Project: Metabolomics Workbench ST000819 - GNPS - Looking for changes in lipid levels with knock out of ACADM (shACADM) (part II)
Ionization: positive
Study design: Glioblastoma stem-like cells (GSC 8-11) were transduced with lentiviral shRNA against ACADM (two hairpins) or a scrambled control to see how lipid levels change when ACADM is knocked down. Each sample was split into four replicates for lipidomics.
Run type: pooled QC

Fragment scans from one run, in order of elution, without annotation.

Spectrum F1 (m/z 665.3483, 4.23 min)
665.346 100%, 609.333 1%, 605.373 1%, 550.496 2%, 545.265 5%, 545.233 3%, 531.286 4%, 531.264 4%, 441.186 5%, 429.188 10%, 413.195 2%, 411.184 9%, 395.186 3%, 369.220 1%, 307.105 1%, 291.115 1%, 279.122 6%, 251.130 1%, 249.124 1%, 237.162 21%, 235.148 3%, 184.063 1%, 133.065 11%, 132.146 1%, 119.086 12%, 117.098 1%

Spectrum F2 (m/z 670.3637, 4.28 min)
670.363 12%, 653.331 100%, 597.277 3%, 447.169 33%, 391.106 5%

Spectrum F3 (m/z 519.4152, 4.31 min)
519.410 100%, 413.263 7%, 390.336 5%, 361.333 4%, 361.318 5%, 210.186 2%, 180.984 2%, 129.097 2%, 59.063 22%

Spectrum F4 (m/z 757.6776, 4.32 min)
757.673 17%, 390.333 100%, 360.322 26%

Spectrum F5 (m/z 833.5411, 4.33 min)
833.537 100%, 816.496 17%, 816.449 2%, 803.647 4%, 773.639 1%, 760.584 1%, 760.461 4%, 760.431 7%, 742.430 2%, 736.546 1%, 713.607 4%, 704.389 18%, 686.390 3%, 686.359 1%, 658.379 2%, 648.323 3%, 630.322 1%, 599.529 1%, 599.494 5%, 598.342 1%, 592.255 1%, 580.359 1%, 574.238 3%, 550.491 8%, 549.463 1%, 542.276 5%, 524.283 2%, 486.228 2%, 468.204 2%, 466.350 1%, 436.304 12%, 380.180 1%, 376.292 2%, 362.170 2%, 219.172 9%, 163.111 1%

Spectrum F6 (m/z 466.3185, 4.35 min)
466.318 17%, 449.361 4%, 449.179 2%, 436.310 100%, 425.267 18%, 376.314 8%, 376.291 45%, 374.263 4%, 74.095 3%

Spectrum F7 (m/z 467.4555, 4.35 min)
467.456 78%, 449.452 12%, 437.312 100%, 426.291 3%, 426.274 17%, 422.400 36%, 408.257 9%, 407.006 3%, 377.295 30%, 377.282 14%, 376.288 4%, 355.282 13%, 100.112 76%, 74.105 5%, 59.065 3%

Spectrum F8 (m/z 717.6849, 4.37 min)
717.690 100%, 700.557 3%, 687.675 24%, 350.334 3%, 313.277 4%, 184.070 9%, 69.047 1%

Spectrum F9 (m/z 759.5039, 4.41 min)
759.505 100%, 742.483 7%, 706.566 6%, 630.355 1%, 543.443 6%, 543.422 4%, 500.287 4%, 422.399 3%, 422.349 7%, 422.326 17%, 422.247 4%, 421.332 19%, 420.338 4%, 420.314 3%, 405.300 6%, 360.320 13%, 337.280 3%, 219.171 66%, 184.073 10%, 177.126 12%

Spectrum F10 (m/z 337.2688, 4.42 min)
337.266 100%, 321.325 7%, 320.304 41%, 302.300 4%, 279.092 31%, 277.162 3%, 254.180 13%, 254.139 7%, 236.137 16%, 216.962 3%, 201.048 26%, 149.136 3%, 109.107 2%, 91.058 2%, 84.080 8%, 59.072 5%, 55.057 12%

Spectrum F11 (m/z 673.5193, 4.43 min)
673.527 100%, 656.640 12%, 655.517 6%, 639.621 4%, 639.592 4%, 628.634 2%, 621.603 8%, 613.389 1%, 460.451 1%, 355.354 1%, 338.341 14%, 336.326 26%, 336.304 1%, 319.299 8%, 301.288 5%, 226.224 2%, 191.182 2%, 184.072 49%

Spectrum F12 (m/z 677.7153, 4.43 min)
340.348 65%, 339.345 100%, 338.341 65%, 323.323 10%, 322.319 17%, 321.316 9%, 305.312 4%, 304.309 8%, 303.305 5%

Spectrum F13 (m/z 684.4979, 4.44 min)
684.492 100%, 661.299 1%, 643.290 63%, 495.438 11%, 347.365 3%, 346.356 5%, 345.353 8%, 344.350 4%, 184.072 24%

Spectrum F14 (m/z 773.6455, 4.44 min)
773.643 68%, 436.310 100%, 376.290 13%

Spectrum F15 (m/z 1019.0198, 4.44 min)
1019.012 22%, 681.683 98%, 344.350 100%, 343.350 5%

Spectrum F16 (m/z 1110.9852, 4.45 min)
1110.979 58%, 773.644 100%, 436.310 68%, 376.290 3%

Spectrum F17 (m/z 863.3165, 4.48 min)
863.315 88%, 846.529 3%, 695.145 8%, 694.648 100%, 526.485 4%, 525.982 88%, 357.820 2%, 357.314 36%

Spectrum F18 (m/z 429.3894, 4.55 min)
412.396 3%, 411.384 100%, 393.373 49%, 383.328 5%, 267.265 6%, 249.052 5%, 180.996 2%, 177.094 3%, 165.091 8%, 127.113 13%, 109.103 65%, 83.089 2%, 71.088 2%, 67.057 6%

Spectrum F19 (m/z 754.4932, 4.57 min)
694.364 9%, 650.342 2%, 621.315 8%, 417.158 100%, 338.341 9%, 134.144 5%, 133.141 26%, 132.138 66%

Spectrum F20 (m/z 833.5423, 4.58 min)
833.539 100%, 816.519 5%, 798.520 2%, 770.507 18%, 760.460 2%, 760.433 3%, 742.434 2%, 714.469 1%, 704.404 4%, 704.375 6%, 686.376 2%, 648.318 9%, 644.298 1%, 643.306 1%, 643.289 3%, 621.314 2%, 592.259 6%, 573.492 1%, 573.472 1%, 552.352 2%, 524.281 2%, 498.222 2%, 486.221 2%, 479.193 2%, 417.158 18%, 258.973 1%, 256.964 1%, 219.175 9%, 213.161 3%, 213.120 2%, 212.177 1%, 212.148 3%, 212.115 1%, 196.127 1%, 195.122 2%, 163.109 2%

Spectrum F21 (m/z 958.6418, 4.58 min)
958.644 41%, 621.309 100%, 565.248 12%, 509.185 9%, 335.177 3%

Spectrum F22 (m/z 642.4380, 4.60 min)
642.444 11%, 625.405 4%, 625.322 100%, 624.322 3%, 621.312 2%, 569.259 13%, 568.254 6%, 513.195 11%, 512.191 8%, 511.192 3%, 505.350 3%, 501.430 7%, 457.136 2%, 456.130 2%

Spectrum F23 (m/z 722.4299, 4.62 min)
722.419 61%, 621.310 100%, 565.248 6%, 509.185 8%, 453.124 2%, 433.154 2%, 102.129 19%

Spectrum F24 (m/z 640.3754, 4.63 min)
623.316 100%, 622.316 7%, 567.254 31%, 566.253 10%, 511.191 25%, 510.189 17%, 509.186 3%, 455.129 8%, 454.127 5%, 337.185 5%, 336.182 6%, 335.179 4%, 281.121 3%, 280.118 4%, 279.115 3%, 273.213 2%, 272.209 3%, 271.206 2%, 224.055 3%, 223.052 3%

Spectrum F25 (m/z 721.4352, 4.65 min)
703.317 3%, 703.279 4%, 640.793 8%, 622.313 27%, 621.316 12%, 185.085 3%, 184.081 3%, 184.072 5%, 101.109 100%, 101.073 6%, 100.114 17%, 59.063 3%

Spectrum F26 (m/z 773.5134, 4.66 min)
773.524 100%, 756.503 12%, 756.474 9%, 700.431 3%, 643.291 1%, 643.264 2%, 639.359 3%, 639.333 8%, 622.319 26%, 621.307 9%, 621.282 2%, 565.252 2%, 219.173 58%, 203.137 2%, 191.143 19%, 184.074 9%, 153.138 15%, 153.103 13%, 153.067 5%, 152.107 8%, 152.065 5%

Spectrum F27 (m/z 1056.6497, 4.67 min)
1056.641 24%, 719.274 5%, 638.335 49%, 621.310 100%, 565.244 6%, 509.186 4%, 419.314 2%

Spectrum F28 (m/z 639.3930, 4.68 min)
624.325 4%, 623.948 3%, 622.313 100%, 621.312 6%, 566.250 32%, 565.249 10%, 510.188 23%, 509.185 16%, 454.127 9%, 453.123 7%, 336.181 10%, 335.178 8%, 280.118 5%, 279.115 6%, 272.209 6%, 271.206 5%, 224.055 3%, 223.051 5%, 215.143 2%

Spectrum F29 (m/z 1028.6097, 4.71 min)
1028.614 17%, 638.338 39%, 621.311 100%, 565.250 7%, 509.185 4%, 391.282 2%

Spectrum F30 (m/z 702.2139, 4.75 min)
702.212 100%, 685.188 2%, 667.178 9%, 651.145 2%, 644.293 15%, 643.293 9%, 519.139 3%, 503.110 2%, 463.131 1%, 445.120 30%, 429.089 29%, 389.111 1%, 371.101 41%, 355.069 41%, 341.018 17%, 315.091 2%, 297.081 7%, 281.050 11%, 266.998 6%, 223.063 9%, 207.032 2%, 184.073 25%, 149.043 1%, 147.064 1%

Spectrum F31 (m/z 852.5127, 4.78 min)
852.515 42%, 835.489 18%, 601.519 100%, 575.491 2%

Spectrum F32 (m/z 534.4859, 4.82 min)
532.785 2%, 517.422 3%, 517.301 2%, 517.240 4%, 517.211 3%, 457.324 3%, 447.380 40%, 439.126 10%, 397.049 11%, 305.211 2%, 274.262 2%, 256.268 14%, 219.179 7%, 88.114 100%, 59.062 2%

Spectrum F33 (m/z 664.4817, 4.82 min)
662.370 9%, 647.526 5%, 647.429 9%, 608.394 12%, 604.367 6%, 549.489 48%, 547.517 43%, 327.341 3%, 326.335 2%, 227.203 3%, 210.189 7%, 199.127 6%, 190.190 2%, 184.073 100%, 132.141 15%, 125.002 5%, 100.113 4%

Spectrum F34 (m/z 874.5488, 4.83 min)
874.559 69%, 857.516 18%, 597.488 100%, 313.274 4%

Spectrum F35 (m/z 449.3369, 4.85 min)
449.340 100%, 431.392 4%, 182.091 1%, 59.064 55%

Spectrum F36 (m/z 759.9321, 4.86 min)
759.925 100%, 742.617 6%, 700.564 33%, 682.587 3%, 672.599 8%, 657.278 5%, 657.261 8%, 657.240 51%, 614.413 5%, 614.383 42%, 605.380 8%, 538.533 13%, 524.357 9%, 520.518 73%, 520.497 16%, 504.522 7%, 502.489 12%, 454.153 29%, 371.101 6%, 366.140 40%, 366.110 6%, 292.105 66%, 274.092 91%, 264.271 37%, 256.088 12%, 204.087 27%, 186.076 3%, 186.068 4%, 184.079 10%, 168.070 17%, 167.033 6%, 138.054 8%, 121.028 7%

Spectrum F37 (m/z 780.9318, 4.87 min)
780.933 100%, 722.544 13%, 722.503 46%, 721.279 7%, 699.245 38%, 650.449 29%, 643.297 4%, 622.400 11%, 621.422 16%, 578.364 8%, 520.508 55%, 334.120 29%, 316.103 24%, 264.269 13%, 222.089 7%, 184.075 67%, 182.046 4%, 168.065 6%

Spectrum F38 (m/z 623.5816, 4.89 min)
623.578 100%, 567.254 5%, 566.249 5%, 547.532 5%, 511.204 4%, 510.196 2%, 509.186 1%, 482.430 4%, 455.105 2%, 454.122 1%, 337.288 5%, 336.188 2%, 286.248 17%, 271.196 1%, 75.097 1%, 74.098 1%, 59.074 2%, 59.064 6%

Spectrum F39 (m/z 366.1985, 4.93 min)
366.203 48%, 349.303 13%, 349.280 4%, 349.235 5%, 331.260 14%, 324.199 9%, 321.316 2%, 314.918 5%, 284.298 9%, 282.177 10%, 279.092 100%, 239.137 2%, 223.105 7%, 201.044 22%, 102.095 4%, 88.112 50%, 84.081 2%, 57.035 2%

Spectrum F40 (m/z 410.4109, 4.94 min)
393.382 16%, 393.330 12%, 393.290 100%, 393.210 24%, 392.343 12%, 350.345 26%, 262.156 3%, 235.103 6%, 169.047 10%, 169.032 8%, 168.040 10%, 151.032 20%, 150.027 58%, 149.023 18%, 132.155 5%, 132.136 36%, 114.140 9%, 88.122 4%, 88.113 11%, 59.063 90%
